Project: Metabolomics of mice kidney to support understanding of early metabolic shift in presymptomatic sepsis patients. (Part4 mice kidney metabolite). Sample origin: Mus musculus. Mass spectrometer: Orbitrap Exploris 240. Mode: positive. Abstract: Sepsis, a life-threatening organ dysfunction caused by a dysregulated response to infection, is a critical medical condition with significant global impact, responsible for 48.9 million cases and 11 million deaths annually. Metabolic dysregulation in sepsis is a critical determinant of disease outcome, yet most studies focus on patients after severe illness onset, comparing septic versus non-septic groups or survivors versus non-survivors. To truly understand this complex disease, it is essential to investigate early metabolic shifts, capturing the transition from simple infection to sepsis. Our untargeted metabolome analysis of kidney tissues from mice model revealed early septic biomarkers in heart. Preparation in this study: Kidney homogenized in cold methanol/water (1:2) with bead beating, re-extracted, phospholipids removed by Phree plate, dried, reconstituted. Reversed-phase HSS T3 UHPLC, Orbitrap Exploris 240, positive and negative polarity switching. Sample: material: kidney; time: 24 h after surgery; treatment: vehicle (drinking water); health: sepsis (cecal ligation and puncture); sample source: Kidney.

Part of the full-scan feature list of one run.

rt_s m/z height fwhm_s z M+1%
114 207.098 4.6e5 3 - -
114 255.145 4.2e5 3 - -
115 261.145 1.8e6 3 1 12
115 246.156 1.6e6 3 - -
115 117.959 1.3e6 5 - -
115 73.969 3.1e5 30 - -
115 134.081 1.9e6 3 1 6
115 131.118 1.6e6 3 1 7
115 118.123 7.8e5 3 1 7
115 114.091 6.8e5 4 1 5
115 74.060 4.6e5 3 - -
115 174.087 3.6e5 3 1 16
115 241.130 3.5e5 3 - -
115 185.128 3.2e5 8 2 25
117 84.044 1.4e6 4 1 4
117 145.050 8.4e5 4 1 7
117 75.026 3.3e5 3 - -
117 173.092 7.4e5 4 1 8
117 289.187 5.7e5 3 1 14
117 335.135 4.6e5 3 1 19
117 76.039 3.6e5 2 - -
117 226.038 3.6e5 4 - -
118 246.181 1.7e6 3 1 12
119 276.167 9.8e5 3 1 10
119 217.068 8.3e5 4 1 8
119 212.113 6.2e5 4 1 10
120 117.959 1.2e6 8 - -
120 272.172 8.1e5 3 1 11
120 260.124 3.1e5 4 - -
121 259.092 1.2e6 4 1 11
121 146.027 6.6e5 3 - -
121 130.086 6.2e5 4 1 7
122 212.103 6.3e5 4 1 10
122 231.170 4.4e5 4 1 9
122 89.964 5.8e5 11 - -
123 418.157 3.6e5 19 1 17
123 144.065 3.5e5 2 - -
125 144.065 2.1e6 3 1 6
125 262.176 4.6e5 4 1 9
125 232.165 1.7e6 4 1 10
126 190.964 9.6e5 4 1 4
126 189.073 3.9e5 6 1 8
127 89.964 5.6e5 4 - -
127 233.113 1.7e6 3 1 10
127 417.246 4.8e5 3 1 17
128 264.101 3.5e5 4 1 10
129 117.959 1.3e6 14 1 2
129 101.060 1.7e6 4 1 6
129 176.984 3.2e5 4 - -
130 230.113 4.4e5 4 1 12
131 189.123 7.2e5 4 1 10
133 123.055 3.7e5 10 1 7
135 261.145 1.3e6 5 1 11
135 256.082 5.3e5 5 1 12
135 124.039 3.1e5 5 - -
136 80.049 3.8e5 3 - -
137 311.127 5.1e5 4 1 13
138 89.964 6.1e5 12 - -
138 158.118 3.3e5 4 1 10
138 117.959 1.2e6 5 - -
140 353.029 7.2e5 4 1 13
140 249.983 5.0e5 4 1 7
140 102.055 4.4e5 4 1 4
142 278.153 3.1e5 4 1 11
143 162.112 4.8e5 4 1 7
144 117.959 1.2e6 3 - -
145 274.187 1.9e6 5 1 11
147 117.959 1.3e6 4 - -
147 69.045 4.6e5 114 - -
147 84.044 3.5e5 18 - -
147 250.128 3.3e5 8 1 11
148 141.066 4.7e5 4 1 7
148 145.049 3.2e5 4 1 6
150 161.092 1.6e6 4 1 7
150 260.197 1.5e6 5 1 12
152 276.101 8.9e5 4 1 9
153 276.167 3.8e5 5 1 12
154 117.959 1.2e6 6 - -
155 120.065 6.3e5 2 1 7
156 191.103 2.2e6 4 1 7
156 120.065 1.1e6 3 1 4
156 173.092 7.1e5 5 1 7
156 102.055 3.2e5 5 - -
157 218.114 8.7e5 5 1 8
157 200.103 7.8e5 4 1 9
157 201.087 6.5e5 5 1 12
158 84.044 1.9e6 5 1 4
159 245.077 6.9e5 4 1 9
159 267.059 5.6e5 4 1 10
159 209.056 3.9e5 5 1 10
160 306.159 7.8e5 6 1 12
161 172.097 5.8e5 4 1 8
161 154.097 3.7e5 4 1 8
161 114.055 3.1e5 5 1 6
161 117.959 1.3e6 12 - -
165 229.155 6.6e5 6 1 11
167 269.161 2.3e6 4 1 13
167 158.045 3.8e5 4 1 7
167 176.055 3.5e5 4 1 7
169 117.959 1.3e6 4 - -
